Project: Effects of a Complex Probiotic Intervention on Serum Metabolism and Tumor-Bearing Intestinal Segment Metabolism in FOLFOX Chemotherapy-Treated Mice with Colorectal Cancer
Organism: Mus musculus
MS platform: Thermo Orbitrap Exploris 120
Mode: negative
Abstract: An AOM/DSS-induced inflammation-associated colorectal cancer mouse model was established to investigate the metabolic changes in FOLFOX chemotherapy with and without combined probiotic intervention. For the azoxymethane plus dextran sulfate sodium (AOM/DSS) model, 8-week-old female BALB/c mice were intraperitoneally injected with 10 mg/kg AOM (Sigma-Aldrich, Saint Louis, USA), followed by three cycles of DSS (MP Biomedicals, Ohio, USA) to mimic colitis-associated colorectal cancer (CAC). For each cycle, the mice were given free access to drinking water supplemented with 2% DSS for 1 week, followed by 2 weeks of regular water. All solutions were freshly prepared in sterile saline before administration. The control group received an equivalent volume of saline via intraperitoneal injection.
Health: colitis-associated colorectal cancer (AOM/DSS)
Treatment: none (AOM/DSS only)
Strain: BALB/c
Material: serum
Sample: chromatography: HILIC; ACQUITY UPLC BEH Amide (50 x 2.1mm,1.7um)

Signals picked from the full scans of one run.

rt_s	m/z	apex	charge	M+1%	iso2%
15	126.904	1.6e7	-	-	-
15	223.027	1.1e7	-	-	-
15	79.957	1.0e7	-	-	-
15	462.966	7.0e6	-	-	-
15	221.084	6.8e6	-	-	-
15	188.001	6.5e6	-	-	-
15	165.040	6.1e6	-	-	-
15	313.077	5.9e6	-	-	-
15	79.955	5.1e6	-	-	-
15	208.077	4.4e6	-	-	-
15	132.045	3.8e6	-	-	-
15	297.046	2.5e6	-	-	-
15	80.965	2.1e6	-	-	-
16	602.444	6.3e7	1	37	-
16	616.460	1.9e7	1	41	-
16	677.533	1.5e7	-	-	-
16	429.372	1.4e7	-	-	-
16	627.518	1.3e7	-	-	-
16	679.548	1.3e7	-	-	-
16	217.017	1.2e7	-	-	-
16	425.162	1.2e7	1	20	-
16	986.752	1.0e7	1	63	-
16	588.429	9.6e6	-	-	-
16	984.737	9.6e6	1	65	-
16	699.517	9.3e6	-	-	-
16	1012.768	7.8e6	1	63	-
16	233.011	7.2e6	-	-	-
16	239.059	7.0e6	-	-	-
16	1010.753	7.0e6	1	68	-
16	960.737	6.7e6	1	66	-
16	470.068	5.9e6	-	-	-
16	723.517	4.6e6	1	49	-
16	498.099	3.8e6	-	-	-
16	218.996	2.4e6	-	-	-
16	415.305	1.1e8	-	-	-
16	653.298	4.3e7	1	35	-
16	413.198	1.7e7	1	25	-
16	279.994	1.2e7	-	-	-
16	1014.783	5.1e6	-	-	-
16	141.016	4.3e6	-	-	-
17	195.138	2.7e7	-	-	-
18	357.279	2.6e7	-	-	-
18	339.325	2.1e7	-	-	-
18	337.310	1.9e7	-	-	-
18	227.996	4.6e6	-	-	-
18	279.232	2.4e9	-	-	-
18	281.247	2.0e9	1	19	2
18	327.232	6.8e8	1	25	-
18	303.232	6.5e8	1	22	2
18	283.263	5.1e8	1	22	2
18	561.487	1.1e8	1	43	-
18	309.278	1.1e8	1	26	-
18	329.247	9.6e7	1	25	-
18	563.502	8.3e7	-	-	-
18	305.247	8.3e7	1	23	-
18	559.471	7.1e7	1	40	-
18	535.471	6.2e7	-	-	-
18	537.487	5.4e7	-	-	-
18	301.216	3.8e7	1	21	-
18	293.175	3.8e7	-	-	-
18	307.263	3.7e7	1	23	-
18	565.518	3.2e7	-	-	-
18	311.294	2.9e7	1	20	-
18	297.279	1.5e7	-	-	-
18	267.231	1.4e7	-	-	-
18	607.470	1.4e7	-	-	-
18	585.486	1.4e7	-	-	-
18	332.266	1.4e7	-	-	-
18	533.455	1.2e7	-	-	-
18	137.024	9.1e6	-	-	-
18	295.262	8.4e6	-	-	-
18	587.501	8.1e6	-	-	-
18	557.455	8.0e6	-	-	-
18	591.533	7.7e6	-	-	-
18	237.148	4.5e6	-	-	-
18	345.155	4.4e6	-	-	-
18	747.515	4.3e6	-	-	-
18	775.545	3.8e6	-	-	-
18	325.309	3.4e6	-	-	-
18	157.123	3.4e6	-	-	-
18	776.556	3.4e6	-	-	-
18	199.169	3.2e6	-	-	-
19	816.572	4.5e7	1	51	-
19	840.572	2.4e7	1	48	-
19	844.603	2.3e7	1	66	-
19	868.603	1.5e7	1	50	-
19	864.572	1.2e7	-	-	-
19	842.587	9.9e6	-	-	-
19	1036.790	6.0e6	-	-	-
19	1012.790	4.4e6	-	-	-
20	819.547	2.1e7	1	46	-
20	821.561	1.1e7	-	-	-
20	843.546	7.3e6	-	-	-
20	867.546	4.4e6	-	-	-
20	847.577	1.6e7	1	53	-
20	249.006	8.3e6	-	-	-
21	1038.804	6.4e6	1	56	-
21	1040.819	5.4e6	-	-	-
21	1064.820	4.7e6	1	66	-
21	1060.790	4.0e6	-	-	-
